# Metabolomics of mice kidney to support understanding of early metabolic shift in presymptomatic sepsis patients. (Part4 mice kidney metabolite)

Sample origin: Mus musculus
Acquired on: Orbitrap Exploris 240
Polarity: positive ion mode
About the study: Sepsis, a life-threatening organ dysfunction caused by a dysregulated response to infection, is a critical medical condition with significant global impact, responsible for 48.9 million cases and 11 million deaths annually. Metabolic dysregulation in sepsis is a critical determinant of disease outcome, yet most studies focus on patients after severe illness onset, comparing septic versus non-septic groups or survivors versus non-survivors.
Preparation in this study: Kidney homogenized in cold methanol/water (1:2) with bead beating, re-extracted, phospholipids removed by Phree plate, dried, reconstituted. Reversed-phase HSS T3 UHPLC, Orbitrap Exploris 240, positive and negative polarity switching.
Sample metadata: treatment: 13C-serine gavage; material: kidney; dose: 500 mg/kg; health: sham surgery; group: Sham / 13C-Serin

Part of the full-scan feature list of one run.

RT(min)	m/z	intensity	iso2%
7.18	863.463	5.9e5	-
7.18	648.350	5.8e5	-
7.18	733.062	5.6e5	-
7.18	109.101	5.4e5	-
7.18	562.541	5.3e5	-
7.18	195.099	4.5e5	-
7.18	733.286	3.0e5	-
7.18	699.781	2.8e5	-
7.18	845.434	2.4e5	-
7.18	562.792	2.2e5	-
7.18	81.070	1.9e5	-
7.18	680.636	1.9e5	-
7.19	701.403	1.5e6	-
7.19	701.653	1.3e6	-
7.19	677.367	1.2e6	-
7.19	701.152	9.1e5	-
7.19	344.255	8.9e5	-
7.19	711.189	7.3e5	-
7.19	672.584	6.6e5	-
7.19	840.227	6.4e5	-
7.19	711.289	6.1e5	-
7.19	699.348	5.8e5	-
7.19	672.384	5.6e5	-
7.19	710.887	5.5e5	-
7.19	789.651	4.4e5	-
7.19	621.393	4.4e5	-
7.19	366.237	3.6e5	-
7.19	803.431	3.5e5	-
7.19	672.784	3.3e5	-
7.19	830.254	2.6e5	-
7.20	588.830	8.7e5	-
7.20	679.376	8.5e5	-
7.20	711.089	8.4e5	-
7.20	710.988	7.1e5	-
7.20	789.875	6.8e5	-
7.20	679.127	6.6e5	-
7.20	905.834	6.6e5	-
7.20	905.165	6.3e5	-
7.20	789.760	6.1e5	-
7.20	839.978	4.4e5	-
7.20	820.442	2.8e5	-
7.20	778.729	2.2e5	-
7.20	758.399	2.2e5	-
7.20	197.117	1.4e5	-
7.21	598.998	1.1e6	-
7.21	273.167	5.6e5	-
7.21	756.830	4.5e5	-
7.21	857.987	3.8e5	-
7.21	687.364	3.6e5	-
7.21	756.428	3.5e5	-
7.21	117.091	3.4e5	-
7.21	858.237	2.8e5	-
7.21	207.159	2.6e5	-
7.21	175.133	1.6e5	-
7.21	179.064	1.3e5	-
7.23	897.993	1.4e6	-
7.23	233.115	3.5e5	-
7.23	770.423	3.0e5	-
7.23	782.311	1.8e5	-
7.23	820.771	1.6e5	-
7.23	207.099	1.4e5	-
7.24	177.112	1.1e6	-
7.24	199.094	1.0e6	-
7.24	103.039	1.0e6	-
7.24	782.714	7.8e5	-
7.24	782.614	7.4e5	-
7.24	751.653	5.2e5	-
7.24	782.513	5.0e5	-
7.24	101.060	3.8e5	-
7.24	751.901	3.8e5	-
7.24	782.413	3.8e5	-
7.24	777.689	3.4e5	-
7.24	777.437	3.0e5	-
7.24	869.569	2.6e5	-
7.24	181.122	1.4e5	-
7.25	332.197	1.3e6	-
7.25	155.047	1.1e6	-
7.25	127.015	5.5e5	-
7.25	356.254	2.6e5	-
7.26	613.429	1.3e6	-
7.26	791.670	7.4e5	-
7.26	791.420	5.1e5	-
7.26	674.607	2.6e5	-
7.26	508.326	2.4e5	-
7.27	775.431	1.0e6	-
7.27	179.107	9.1e5	-
7.27	88.021	9.0e5	-
7.27	876.458	5.5e5	-
7.27	876.257	5.1e5	-
7.27	163.060	5.0e5	-
7.27	181.071	4.7e5	-
7.27	891.480	4.0e5	-
7.27	876.057	3.8e5	-
7.27	189.037	3.5e5	-
7.27	792.172	3.2e5	-
7.27	193.122	2.4e5	-
7.27	843.734	2.0e5	-
7.28	690.870	9.3e5	-
7.28	151.112	8.9e5	-
7.28	691.121	8.1e5	-
